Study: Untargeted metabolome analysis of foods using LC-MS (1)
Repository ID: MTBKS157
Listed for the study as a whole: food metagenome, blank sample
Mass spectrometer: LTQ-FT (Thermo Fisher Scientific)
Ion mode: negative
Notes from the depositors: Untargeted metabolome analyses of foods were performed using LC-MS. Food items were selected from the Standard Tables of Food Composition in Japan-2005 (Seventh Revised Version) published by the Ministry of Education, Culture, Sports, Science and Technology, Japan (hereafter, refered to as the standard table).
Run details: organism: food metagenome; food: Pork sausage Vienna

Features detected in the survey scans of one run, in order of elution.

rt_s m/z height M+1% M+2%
918 557.087 4.2e3 - -
920 661.181 7.7e3 - -
925 1348.940 2.7e3 - -
936 1080.356 5.7e3 - -
936 499.128 5.2e3 - -
938 341.109 1.7e4 - -
938 607.126 1.2e4 26 -
938 1147.342 2.9e3 - -
938 1137.313 2.8e3 - -
941 1093.285 7.4e3 44 35
941 1085.253 6.1e3 - -
943 989.322 1.4e4 38 -
943 383.120 4.0e3 - -
943 1343.903 3.1e3 - -
946 1079.353 1.4e4 - -
946 1087.298 1.1e4 41 -
946 1145.259 3.0e3 61 -
948 1103.314 4.1e3 65 -
948 1081.359 2.6e3 - -
961 613.825 2.6e3 - -
964 690.529 2.7e3 - -
966 455.102 3.3e3 - -
969 1241.408 3.8e3 - -
972 1249.353 3.8e3 55 39
977 1189.350 1.1e4 - -
977 1245.311 3.3e3 54 81
977 679.194 2.8e3 - -
977 789.181 2.6e3 - -
979 517.094 2.9e3 - -
985 1190.352 4.8e3 - -
985 1255.341 3.4e3 - -
985 539.076 2.8e3 - -
985 1107.348 2.7e3 49 -
990 945.294 4.2e3 - -
992 341.109 1.7e4 - -
995 1187.351 2.6e4 - -
995 459.136 6.4e3 - -
995 643.170 4.3e3 - -
995 729.268 3.0e3 - -
995 613.812 2.6e3 - -
998 621.188 1.6e4 26 7
1000 387.114 1.5e4 - -
1000 783.241 1.1e4 33 10
1005 1188.355 1.2e4 - -
1008 445.073 6.8e3 - -
1011 613.797 2.7e3 - -
1011 342.112 2.6e3 - -
1013 805.224 2.9e3 - -
1018 679.147 3.1e3 - -
1026 1151.376 5.4e3 - -
1029 1197.380 3.1e4 48 18
1029 1265.369 3.0e3 - -
1040 1152.378 2.8e3 - -
1043 941.260 6.6e3 - -
1064 1359.434 7.2e3 - -
1066 609.123 4.4e3 24 -
1069 1349.405 5.5e3 61 40
1072 617.155 1.4e4 - -
1072 443.141 2.9e3 - -
1074 455.102 4.9e3 - -
1074 1360.438 3.7e3 42 -
1080 649.183 3.9e3 - -
1080 388.118 3.6e3 - -
1080 425.130 3.0e3 - -
1085 1313.429 5.2e3 51 -
1090 414.043 5.0e3 - -
1090 746.130 3.9e3 24 26
1092 688.172 2.1e4 25 -
1092 850.225 1.2e4 30 9
1092 404.014 9.0e3 - -
1092 1012.278 7.0e3 35 -
1092 693.119 6.3e3 - -
1092 444.033 4.6e3 - -
1092 526.120 3.8e3 - -
1092 466.015 3.1e3 - -
1092 756.159 2.8e3 - -
1095 458.069 4.0e3 - -
1100 780.211 3.2e3 - -
1105 567.216 3.3e3 - -
1105 812.268 3.3e3 - -
1108 1043.308 5.4e3 47 -
1108 669.126 2.7e3 - -
1110 341.109 2.5e4 - -
1110 503.162 2.1e4 - -
1110 779.207 1.0e4 - -
1110 650.215 4.4e3 - -
1110 618.158 3.5e3 - -
1113 387.114 2.1e4 - -
1113 891.283 2.9e3 - -
1116 841.265 3.6e3 - -
1116 945.797 2.9e3 - -
1118 665.215 1.9e4 - -
1118 342.112 3.3e3 - -
1118 1053.338 3.3e3 38 -
1118 425.130 3.1e3 - -
1121 1026.821 2.6e3 - -
1123 404.999 1.7e4 - -
1123 466.999 9.2e3 - -
1123 747.115 4.7e3 - -
1123 573.147 3.7e3 - -
